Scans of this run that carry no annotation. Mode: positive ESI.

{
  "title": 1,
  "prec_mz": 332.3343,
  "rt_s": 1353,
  "ms2": [[91.160, 40], [240.516, 100], [241.517, 17], [329.522, 16], [330.532, 5]]
}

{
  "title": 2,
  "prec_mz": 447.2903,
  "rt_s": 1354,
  "ms2": [[445.726, 100]]
}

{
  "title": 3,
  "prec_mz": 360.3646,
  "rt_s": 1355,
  "ms2": [[91.162, 40], [268.572, 100], [269.582, 15], [270.556, 7], [313.509, 22], [358.597, 12], [358.709, 11]]
}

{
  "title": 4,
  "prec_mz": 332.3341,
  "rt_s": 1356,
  "ms2": [[91.159, 85], [240.512, 100], [241.519, 12], [329.527, 18], [330.527, 8], [330.616, 12]]
}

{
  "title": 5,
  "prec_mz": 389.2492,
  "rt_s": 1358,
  "ms2": [[313.514, 14], [317.515, 32], [387.618, 100]]
}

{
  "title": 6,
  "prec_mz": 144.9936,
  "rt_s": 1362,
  "ms2": [[104.072, 24], [106.072, 5], [122.100, 100], [124.101, 36], [132.106, 31], [134.105, 9]]
}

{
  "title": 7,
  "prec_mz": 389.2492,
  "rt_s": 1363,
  "ms2": [[331.528, 10], [387.618, 100]]
}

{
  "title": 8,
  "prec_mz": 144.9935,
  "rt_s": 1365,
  "ms2": [[104.074, 29], [106.074, 9], [122.099, 100], [123.107, 5], [124.101, 39], [132.105, 32], [134.103, 9]]
}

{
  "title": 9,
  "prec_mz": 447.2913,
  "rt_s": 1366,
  "ms2": [[149.296, 17], [273.438, 24], [277.386, 21], [341.513, 16], [345.531, 33], [445.720, 100]]
}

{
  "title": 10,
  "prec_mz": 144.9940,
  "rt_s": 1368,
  "ms2": [[104.075, 17], [106.070, 6], [122.098, 100], [123.104, 4], [124.101, 23], [132.104, 18], [134.104, 4]]
}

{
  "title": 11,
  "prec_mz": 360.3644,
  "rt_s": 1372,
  "ms2": [[91.159, 17], [268.570, 100], [269.570, 16], [289.451, 5], [313.507, 8], [315.520, 5], [317.472, 4]]
}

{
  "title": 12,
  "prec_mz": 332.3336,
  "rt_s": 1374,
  "ms2": [[91.159, 40], [240.512, 100], [241.518, 18], [259.409, 4], [265.466, 6], [329.509, 8], [330.519, 5]]
}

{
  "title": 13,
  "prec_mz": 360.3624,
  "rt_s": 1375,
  "ms2": [[91.157, 50], [255.418, 8], [268.570, 100], [269.570, 14], [303.440, 8], [313.511, 26], [314.511, 7], [358.712, 5]]
}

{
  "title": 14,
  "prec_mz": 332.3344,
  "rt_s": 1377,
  "ms2": [[91.159, 28], [92.160, 8], [240.514, 100], [241.519, 26], [242.523, 8], [255.406, 8], [329.522, 16], [330.524, 12]]
}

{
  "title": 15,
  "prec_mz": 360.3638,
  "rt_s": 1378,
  "ms2": [[91.158, 28], [255.423, 6], [268.572, 100], [269.566, 16], [313.511, 12]]
}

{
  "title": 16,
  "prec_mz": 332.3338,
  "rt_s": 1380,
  "ms2": [[91.157, 24], [240.514, 100], [241.517, 11], [329.516, 10], [330.509, 6]]
}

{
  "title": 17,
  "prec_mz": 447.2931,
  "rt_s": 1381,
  "ms2": [[402.683, 8], [444.899, 11], [445.725, 100]]
}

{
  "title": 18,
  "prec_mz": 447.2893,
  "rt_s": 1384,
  "ms2": [[399.739, 15], [444.739, 15], [445.718, 100]]
}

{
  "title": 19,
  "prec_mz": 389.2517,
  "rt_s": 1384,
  "ms2": [[326.673, 20], [387.615, 100]]
}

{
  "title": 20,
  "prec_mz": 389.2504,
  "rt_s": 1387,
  "ms2": [[317.509, 26], [341.533, 16], [387.612, 100]]
}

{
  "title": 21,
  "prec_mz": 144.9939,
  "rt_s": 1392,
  "ms2": [[104.074, 20], [122.099, 100], [123.107, 3], [124.101, 27], [132.106, 13], [134.109, 9]]
}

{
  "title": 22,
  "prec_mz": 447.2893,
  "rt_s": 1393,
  "ms2": [[273.444, 12], [293.399, 11], [345.536, 18], [445.722, 100]]
}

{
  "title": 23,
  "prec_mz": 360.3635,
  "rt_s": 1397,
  "ms2": [[91.159, 31], [268.570, 100], [269.573, 18], [271.426, 6], [313.513, 11]]
}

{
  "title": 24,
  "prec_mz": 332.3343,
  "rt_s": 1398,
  "ms2": [[91.159, 70], [92.161, 12], [240.514, 100], [241.518, 22], [329.515, 17], [330.526, 14]]
}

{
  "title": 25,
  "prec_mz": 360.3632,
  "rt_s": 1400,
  "ms2": [[91.159, 19], [92.163, 5], [255.411, 6], [268.569, 100], [269.574, 11], [313.271, 4], [313.512, 15], [315.494, 5]]
}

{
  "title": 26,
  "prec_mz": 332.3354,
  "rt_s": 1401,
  "ms2": [[91.159, 36], [240.510, 100], [241.512, 24], [242.522, 7], [261.402, 5], [329.519, 8], [330.530, 5]]
}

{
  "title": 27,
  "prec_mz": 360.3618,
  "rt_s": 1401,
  "ms2": [[91.160, 38], [255.415, 5], [256.418, 5], [268.569, 100], [269.572, 22], [313.509, 14], [357.628, 5], [358.598, 5]]
}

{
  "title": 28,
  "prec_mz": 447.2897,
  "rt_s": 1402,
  "ms2": [[445.713, 100]]
}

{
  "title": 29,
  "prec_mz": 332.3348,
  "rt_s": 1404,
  "ms2": [[91.159, 50], [240.512, 100], [241.515, 35], [242.536, 5], [329.516, 8], [330.520, 5]]
}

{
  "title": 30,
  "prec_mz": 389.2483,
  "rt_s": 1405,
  "ms2": [[297.589, 15], [387.617, 100]]
}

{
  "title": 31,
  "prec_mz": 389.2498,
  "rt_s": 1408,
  "ms2": [[215.333, 21], [273.439, 16], [287.428, 18], [332.542, 23], [343.553, 19], [387.620, 100]]
}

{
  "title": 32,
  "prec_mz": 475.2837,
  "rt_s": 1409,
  "ms2": [[429.707, 100], [430.710, 27], [431.699, 18], [472.749, 21], [473.727, 32]]
}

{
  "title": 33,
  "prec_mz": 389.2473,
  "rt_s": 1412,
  "ms2": [[318.517, 23], [331.531, 14], [387.614, 100]]
}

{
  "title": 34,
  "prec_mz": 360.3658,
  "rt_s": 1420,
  "ms2": [[91.158, 22], [255.414, 5], [268.568, 100], [269.572, 22], [270.564, 5], [313.513, 19], [314.508, 11]]
}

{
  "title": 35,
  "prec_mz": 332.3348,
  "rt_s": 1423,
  "ms2": [[91.162, 29], [240.516, 100], [241.521, 35], [329.533, 18], [330.520, 10]]
}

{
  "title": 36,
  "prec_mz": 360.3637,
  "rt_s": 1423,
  "ms2": [[91.160, 16], [209.286, 6], [233.381, 4], [255.440, 3], [259.379, 4], [268.573, 100], [269.582, 19], [282.302, 5], [289.458, 4], [303.475, 4], [313.515, 15], [357.618, 5], [358.656, 4]]
}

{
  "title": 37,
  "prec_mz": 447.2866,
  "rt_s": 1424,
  "ms2": [[444.773, 7], [445.725, 100]]
}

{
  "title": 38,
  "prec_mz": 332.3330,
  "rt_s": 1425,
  "ms2": [[91.159, 22], [240.515, 100], [241.518, 12], [261.396, 3], [329.524, 11], [330.213, 5], [330.531, 8]]
}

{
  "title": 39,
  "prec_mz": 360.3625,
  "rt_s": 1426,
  "ms2": [[91.160, 49], [268.574, 100], [269.577, 18], [271.436, 9], [313.516, 11], [337.496, 6], [357.636, 4]]
}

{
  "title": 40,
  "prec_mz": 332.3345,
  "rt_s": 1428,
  "ms2": [[91.161, 30], [92.171, 5], [240.513, 100], [241.518, 14], [261.388, 6], [329.539, 7], [330.533, 11]]
}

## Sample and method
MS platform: micrOTOF-Q II
Run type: blank
Study: Determinants of Chagas disease progression
Tags: Chagas disease, Trypanosoma cruzi, heart, cardiac, GNPS, mouse
